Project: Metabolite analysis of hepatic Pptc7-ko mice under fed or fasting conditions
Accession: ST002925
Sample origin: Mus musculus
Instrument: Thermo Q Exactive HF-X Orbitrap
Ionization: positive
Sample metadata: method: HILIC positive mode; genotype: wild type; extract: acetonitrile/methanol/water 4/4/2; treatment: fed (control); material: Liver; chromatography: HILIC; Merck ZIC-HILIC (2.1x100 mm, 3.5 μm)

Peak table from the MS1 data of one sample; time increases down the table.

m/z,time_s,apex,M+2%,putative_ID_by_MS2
786.600,446,1.5e8,16,PC 36:2; C44H84NO8P [M+H]+
784.583,446,9.9e7,-,
778.536,446,5.1e6,-,C42H78NO8P [M+Na]+
756.554,447,4.4e7,-,
772.584,447,7.7e6,23,C43H83NO8P+
758.569,447,4.9e8,-,C42H81NO8P+
780.552,447,5.5e7,-,C42H80NO8P [M+Na]+
796.525,447,7.7e6,28,
732.554,448,3.0e7,-,
744.554,448,5.5e6,-,C41H78NO8P [M+H]+
746.569,448,3.5e6,14,
730.538,449,5.5e6,-,C40H77NO8P+
754.537,449,5.0e6,-,
734.568,449,1.5e7,12,
199.999,450,9.1e6,-,
181.028,450,1.9e7,1,
165.051,450,7.7e6,-,
199.001,450,5.3e6,-,
190.126,451,5.4e6,-,C9H20NOS+
245.186,452,1.5e7,1,
721.507,453,9.4e6,13,
222.005,453,4.8e6,-,
222.055,453,3.3e6,-,
104.993,460,1.3e7,-,
149.019,461,3.2e6,-,
146.019,462,5.0e6,-,
158.154,464,6.4e7,-,
268.998,464,3.9e6,-,
186.995,464,6.9e6,-,
426.358,466,8.7e6,-,C25H48NO4+
176.128,467,1.3e7,-,C8H18NO3+
424.342,467,1.1e7,-,C25H46NO4+
400.342,468,2.3e7,4,C23H46NO4+
398.326,469,2.0e7,-,C23H44NO4+
813.684,469,3.1e6,20,SM 42:2;O2; C47H93N2O6P [M+H]+
382.295,469,1.7e7,3,CAR 15:2; C22H39NO4 [M+H]+
396.311,469,3.4e6,-,C23H42NO4+
135.003,470,1.5e7,1,
164.056,471,1.0e8,10,
370.295,471,8.8e6,-,
568.340,471,5.7e6,-,LPC 22:6; C30H50NO7P [M+H]+
372.311,471,1.8e7,3,
482.324,471,3.2e6,5,
544.339,472,7.3e6,-,C26H52NO7P [M+Na]+
524.371,473,1.7e7,5,LPC 18:0; C26H54NO7P [M+H]+
522.356,473,6.3e6,-,
703.575,473,6.1e6,11,
546.354,473,5.7e6,4,LPC 18:0; C26H54NO7P [M+Na]+
118.123,474,6.0e6,-,C6H16NO+
454.293,474,5.8e6,4,LPE 16:0; C21H44NO7P [M+H]+
520.340,474,1.5e7,-,LPC 18:2; C26H50NO7P [M+H]+
542.322,474,4.7e6,-,C26H50NO7P [M+Na]+
205.155,475,4.0e7,1,
116.071,475,6.8e6,-,C5H10NO2+
185.165,475,3.8e6,-,C10H21N2O+
496.340,475,5.7e7,5,LPC 16:0; C24H50NO7P [M+H]+
518.322,476,1.7e7,-,LPC 16:0; C24H50NO7P [M+Na]+
568.340,477,5.9e6,-,LPC 22:6; C30H50NO7P [M+H]+
146.019,477,4.2e6,-,
268.998,477,3.5e6,-,
150.095,478,1.1e8,5,C6H16NOS+
104.993,478,1.2e7,-,
544.339,478,7.1e6,-,C26H52NNaO7P+
90.092,478,7.1e6,-,
186.995,478,6.8e6,-,
316.248,480,7.8e6,-,
522.356,480,6.1e6,-,
722.510,480,3.9e6,-,
116.107,481,4.0e6,-,C6H14NO+
314.232,481,3.0e7,2,CAR 10:1; C17H31NO4 [M+H]+
520.340,481,1.7e7,-,LPC 18:2; C26H50NO7P [M+H]+
568.340,484,9.5e6,9,LPC 22:6; C30H50NO7P [M+H]+
544.340,484,1.4e7,-,
144.982,485,4.3e6,41,
524.371,486,6.7e7,5,LPC 18:0; C26H54NO7P [M+H]+
522.356,486,3.1e7,-,LPC 18:1; C26H52NO7P [M+H]+
546.354,486,6.5e6,-,
358.259,486,5.2e6,-,
220.118,486,3.4e6,-,pantothenic acid; C9H17NO5 [M+H]+
288.217,487,1.3e7,2,
142.123,487,7.8e6,-,C8H16NO+
416.337,487,4.0e6,-,CAR 16:0;O; C23H45NO5 [M+H]+
510.356,487,3.9e6,-,
414.321,487,3.4e6,-,
574.317,487,3.2e6,-,
520.340,488,7.2e7,-,LPC 18:2; C26H50NO7P [M+H]+
134.118,488,4.8e6,-,C6H16NO2+
496.340,488,2.4e8,5,LPC 16:0; C24H50NO7P [M+H]+
542.322,488,1.5e7,-,C26H50NO7P [M+Na]+
104.107,488,7.2e6,-,C5H14NO [M]+
534.295,488,5.5e6,10,
518.322,489,7.0e7,-,LPC 16:0; C24H50NO7P [M+Na]+
494.324,489,5.5e6,-,
166.086,492,2.6e7,-,C9H12NO2+
120.081,492,7.3e6,-,C8H10N+
156.138,495,3.7e6,-,
118.123,497,8.5e6,-,C6H16NO+
130.123,500,1.6e7,-,C7H16NO+
260.186,500,8.4e6,1,
115.087,502,4.1e6,-,C5H11N2O+
218.175,502,5.3e6,-,C11H24NO3+
132.102,503,6.9e7,-,
176.066,503,7.2e6,-,
88.076,504,1.5e7,-,
74.072,504,5.5e6,-,
160.076,506,5.5e6,-,
129.102,506,3.3e6,-,C6H13N2O+
86.097,506,4.0e7,-,
162.149,507,6.4e6,-,
148.025,508,5.5e6,10,C5H10NS2+
174.149,511,2.2e8,-,
205.097,512,1.0e7,-,C11H13N2O2+
188.071,512,4.9e6,-,
116.107,514,5.7e6,-,C6H14NO+
134.118,514,8.7e6,-,C6H16NO2+
721.507,514,6.4e6,12,
102.092,515,9.2e6,-,
116.107,521,6.4e6,-,C6H14NO+
104.993,522,1.1e7,-,
186.995,525,5.9e6,-,
146.019,525,4.0e6,-,
254.136,531,4.1e6,-,
232.154,532,4.2e7,1,C11H22NO4+
150.058,532,1.1e7,4,Methionine; C5H11NO2S [M+H]+
222.005,539,6.5e6,-,
262.981,539,3.7e6,1,
165.051,541,9.9e6,-,
172.094,542,3.5e6,-,
150.112,542,8.8e6,-,
144.102,543,3.8e7,-,
181.028,544,2.6e7,-,
132.102,544,1.2e7,-,C6H14NO2+
148.133,544,9.5e6,-,C7H18NO2+
222.055,544,4.1e6,-,
178.144,546,4.5e6,-,C8H20NO3+
265.112,549,1.2e7,5,C12H17N4OS+
122.071,549,3.5e6,-,C6H8N3+
177.135,550,9.1e6,-,
176.139,552,1.5e7,-,
181.095,553,5.1e6,-,
118.087,553,4.8e8,-,
140.068,553,3.2e8,-,
257.147,553,1.5e8,1,C10H22N2NaO4+
156.042,553,2.1e7,7,
235.165,554,9.1e6,-,C10H23N2O4+
72.081,554,4.8e6,-,
221.186,556,1.2e7,-,
104.107,559,6.9e8,-,C5H14NO [M]+
160.037,559,4.0e7,-,C7H7NNaO2+
138.055,559,1.5e7,-,C7H8NO2+
105.104,559,3.2e6,-,
104.176,560,4.7e6,-,
218.139,563,3.7e7,1,
203.053,563,1.6e7,-,
134.118,564,1.1e8,-,C6H16NO2+
135.121,564,7.1e6,-,
182.081,565,7.8e6,-,Tyrosine; C9H11NO3 [M+H]+
211.069,569,6.3e6,-,
189.087,569,3.4e6,-,Aceglutamide; C7H12N2O4 [M+H]+
130.086,569,4.6e6,-,C6H12NO2+
122.081,570,7.5e6,-,
104.993,573,5.4e6,-,
138.055,577,2.0e7,-,3-Pyridylacetic acid; C7H7NO2 [M+H]+
160.037,577,3.9e6,-,C7H7NNaO2+
137.071,578,1.4e7,-,1-Methylnicotinamide; C7H9N2O [M]+
198.087,582,4.6e6,-,N-Acetylhistidine; C8H11N3O3 [M+H]+
204.134,583,4.1e6,-,C8H18N3O3+
104.071,584,3.2e7,1,
116.071,586,8.1e7,-,
70.066,586,3.8e6,-,
183.043,588,8.4e6,5,
245.161,591,4.2e6,3,C10H21N4O3+
141.066,591,3.2e7,-,
123.056,591,5.0e6,-,
262.165,593,1.9e7,1,CAR 5:0;O; C12H23NO5 [M+H]+
167.074,594,1.9e7,4,
168.044,594,3.4e6,4,
247.058,598,4.9e6,-,
88.076,599,5.9e6,-,
786.165,599,4.9e6,8,
189.123,599,3.5e6,-,
588.110,599,3.3e6,4,
106.087,600,6.6e7,-,C4H12NO2+
146.081,600,4.2e6,-,
143.082,601,4.2e6,-,
120.102,603,5.6e6,-,C5H14NO2+
161.092,604,3.2e6,-,
148.004,605,6.5e6,-,
85.029,606,4.2e6,-,
751.095,608,6.5e6,29,
108.012,608,3.9e6,-,
126.022,608,6.0e8,5,C2H8NO3S+
251.037,608,7.8e7,9,
167.049,608,5.2e7,5,C4H11N2O3S+
501.066,608,2.6e7,18,
626.081,608,1.8e7,25,
143.049,608,1.1e7,5,
376.051,608,7.0e6,12,
876.110,608,5.1e6,36,
127.021,608,4.9e6,-,
203.933,608,3.7e6,-,
350.102,610,4.3e6,-,
204.123,611,8.1e8,1,C9H18NO4+
85.029,611,6.6e6,-,
372.084,611,3.5e6,-,
288.075,612,4.3e7,5,
574.095,612,1.3e7,5,
310.057,613,3.7e6,-,
259.092,614,3.8e7,1,C10H15N2O6+
385.129,614,2.6e7,4,S-adenosylhomocysteine; C14H20N6O5S [M+H]+
127.050,614,3.3e6,-,
248.149,614,3.5e7,1,CAR 4:0;O; C11H21NO5 [M+H]+
106.087,614,8.2e6,-,C4H12NO2+
120.102,614,6.8e6,-,C5H14NO2+
181.028,615,4.7e6,-,
132.102,618,7.4e6,-,C6H14NO2+
344.207,618,3.5e6,-,CAR 10:2;O2; C17H29NO6 [M+H]+
132.066,618,3.2e7,1,
350.102,618,4.6e6,4,
360.202,618,3.4e6,3,C17H30NO7+
130.086,619,2.7e7,-,C6H12NO2+
175.108,619,7.6e6,-,
129.066,620,5.4e7,-,C5H9N2O2+
666.132,620,1.2e7,5,
143.082,620,7.3e6,-,
120.066,620,2.3e7,-,threonine; C4H9NO3 [M+H]+
204.098,620,8.2e6,1,
136.062,620,5.2e6,-,
104.071,622,2.5e7,-,
133.061,623,5.8e6,-,C4H9N2O3+
90.056,623,9.1e7,-,
91.059,623,3.3e6,-,
190.119,624,3.8e6,6,
194.118,625,5.8e6,-,
288.075,627,4.6e6,5,C8H18NO8S+
270.064,627,3.9e6,4,
148.079,627,7.0e6,5,C6H14NOS+
322.107,628,3.7e6,4,
132.077,629,5.3e8,-,C4H10N3O2+
133.080,629,2.5e7,-,
263.146,629,8.4e6,-,C8H19N6O4+
154.059,629,7.3e6,-,
133.074,629,6.4e6,-,
248.149,630,7.6e6,-,
362.217,631,2.7e7,3,C17H32NO7+
114.067,632,3.2e6,-,
129.066,634,4.9e6,-,
252.078,635,2.7e7,5,
288.101,635,9.9e6,4,C11H18N3O4S+
481.166,635,7.3e6,8,
251.070,635,5.2e6,-,
268.052,635,4.5e6,10,
459.184,635,1.3e7,9,
244.075,635,6.9e6,4,
245.107,635,6.2e6,4,C9H17N4O2S+
810.133,635,3.6e6,10,Acetyl-CoA; C23H38N7O17P3S [M+H]+
272.124,635,3.6e6,-,
230.096,636,1.3e8,4,C9H16N3O2S+
457.169,636,4.2e7,8,
186.106,636,9.0e6,5,C8H16N3S+
152.049,637,8.3e6,5,
198.124,637,7.4e6,-,
261.102,637,5.1e6,6,
229.088,637,3.9e6,-,
160.097,637,2.5e7,1,
337.100,637,1.9e7,9,
267.134,637,5.9e6,2,C13H19N2O4+
166.086,637,3.6e6,-,
312.116,637,3.4e6,-,
110.027,638,7.4e7,5,
118.061,638,5.0e7,-,
92.017,638,3.1e6,-,
560.079,638,1.6e7,4,C15H24N5O14P2+
176.103,638,1.0e7,5,
290.135,639,4.4e7,2,
309.129,639,5.1e6,-,
608.089,640,1.2e7,5,
118.087,640,1.1e7,-,
204.087,640,8.7e6,-,
217.130,640,4.7e6,-,
186.076,640,4.3e6,-,
138.055,640,4.1e6,-,
915.173,641,4.8e6,13,
308.091,643,5.7e8,4,
615.175,643,1.2e7,11,
179.048,643,7.4e6,4,
147.077,644,5.3e8,1,C5H10N2O3 [M+H]+
130.050,644,2.1e8,1,
330.073,644,1.8e7,4,
171.076,644,1.6e7,-,C7H11N2O3+
101.071,644,5.2e6,-,C4H9N2O+
84.045,644,3.1e7,-,
148.074,644,4.2e6,-,
768.122,645,3.9e6,8,Coenzyme a; C21H36N7O16P3S [M+H]+
176.128,646,5.2e6,-,C8H18NO3+
83.061,646,3.9e6,-,
129.066,647,4.7e7,-,C5H10N2O3 [M+H-H2O]+
132.077,647,6.9e7,2,C4H10N3O2+
146.093,649,4.5e8,-,4-guanidinobutanoic acid; C5H11N3O2 [M+H]+
318.191,649,6.1e7,2,
316.175,649,2.8e7,-,CAR 8:2;O2; C15H25NO6 [M+H]+
147.089,649,5.0e6,-,
319.150,650,6.7e6,-,
104.071,652,3.4e7,1,C4H10NO2+
405.010,652,2.9e7,3,Uridine 5'-diphosphate; C9H14N2O12P2 [M+H]+
584.089,652,9.8e6,6,
133.061,652,7.5e6,-,
422.036,652,6.0e6,2,
589.045,652,3.8e6,5,Uridine diphosphate glucose; C15H24N2O17P2 [M+Na]+
714.116,652,1.3e7,7,
76.040,653,9.8e6,-,
148.061,653,4.1e8,1,C5H10NO4+
84.045,653,3.1e7,-,
102.055,653,1.4e7,-,
175.083,653,8.0e6,-,C5H11N4O3+
171.076,653,6.1e6,-,C7H11N2O3+
106.050,655,6.4e6,-,
134.045,656,1.6e7,-,C4H7NO4 [M+H]+
664.117,656,5.4e7,6,
302.160,656,2.7e7,2,CAR 7:2;O2; C14H23NO6 [M+H]+
189.087,656,3.5e6,-,
212.095,656,3.2e6,4,
170.092,657,1.2e7,-,
441.155,657,1.1e7,4,
123.056,658,8.0e6,-,
160.108,658,3.6e6,-,
348.070,660,1.6e8,2,
426.048,660,9.9e6,3,
695.134,660,8.8e6,6,
667.083,660,3.2e6,10,
333.140,660,6.6e7,-,C12H21N4O7+
175.071,660,3.2e7,1,
370.052,660,4.2e6,-,adenosine 5'-monophosphate; C10H14N5O7P [M+Na]+
353.112,660,3.9e6,6,
248.095,661,4.3e6,-,
156.077,662,1.2e8,-,C6H9N3O2 [M+H]+
136.062,662,1.5e7,8,
110.072,662,1.1e7,-,C5H8N3+
88.076,662,3.3e6,-,
334.144,663,8.4e6,-,
176.067,663,4.0e7,1,
306.129,663,3.4e6,-,
324.059,665,3.8e6,-,
162.076,665,8.0e7,1,
144.066,665,1.0e7,-,C6H10NO3+
116.071,665,3.5e6,-,
159.076,666,5.5e6,-,
76.076,666,4.0e7,-,
176.103,666,1.5e7,-,Citrulline; C6H13N3O3 [M+H]+
304.176,667,3.6e8,2,CAR 7:1;O2; C14H25NO6 [M+H]+
334.186,667,6.8e7,2,C15H28NO7+
90.056,667,3.0e7,1,
151.144,667,4.1e6,-,C6H19N2O2+
205.082,669,4.8e6,-,Glutamylglycine; C7H12N2O5 [M+H]+
118.087,671,3.3e8,-,
100.076,671,4.1e7,-,
87.045,671,1.3e7,-,
325.043,671,7.2e6,2,
304.139,672,3.3e6,-,
780.532,672,3.2e6,14,
405.010,673,1.8e7,3,Uridine 5'-diphosphate; C9H14N2O12P2 [M+H]+
598.068,673,7.7e6,6,C15H26N3O18P2+
189.123,674,8.8e6,-,
162.113,675,1.1e9,-,C7H16NO3+
428.037,675,3.0e7,2,
163.110,677,4.1e6,14,
164.116,677,6.2e6,-,
349.054,678,1.3e7,2,
137.046,678,4.1e6,-,
173.021,679,1.4e7,-,C3H10O6P+
248.113,680,1.9e7,1,Malonylcarnitine; C10H17NO6 [M+H]+
147.076,680,5.2e6,-,C5H10N2O3 [M+H]+
203.139,681,3.6e6,-,
216.063,682,4.9e7,1,
104.071,682,3.1e7,-,
86.061,682,7.7e6,-,
87.045,682,6.7e6,-,
320.170,682,4.2e6,-,
198.053,682,3.6e6,-,
170.092,682,6.0e6,-,3-methylhistidine; C7H11N3O2 [M+H]+
238.045,682,4.1e6,-,
132.102,683,2.2e7,-,C6H14NO2+
258.110,683,4.7e6,-,C8H21NO6P+
334.186,684,9.5e6,2,C15H28NO7+
290.160,686,4.7e8,2,CAR 6:1;O2; C13H23NO6 [M+H]+
222.079,687,5.2e6,5,C8H16NO4S+
508.003,688,7.2e6,3,
181.028,688,3.8e6,-,
156.077,690,5.0e7,-,C6H9N3O2 [M+H]+
110.072,690,4.7e6,-,C5H8N3+
136.062,690,8.3e6,25,C5H6N5+
88.076,690,3.4e6,-,
276.144,694,2.4e8,2,
350.181,694,1.4e7,3,
262.129,695,3.1e7,1,CAR 4:1;O2; C11H19NO6 [M+H]+
118.087,696,3.8e7,-,C5H12NO2+
101.060,696,5.8e6,-,C5H9O2+
100.076,696,4.5e6,-,
245.113,697,8.3e6,-,
324.059,697,4.6e6,-,
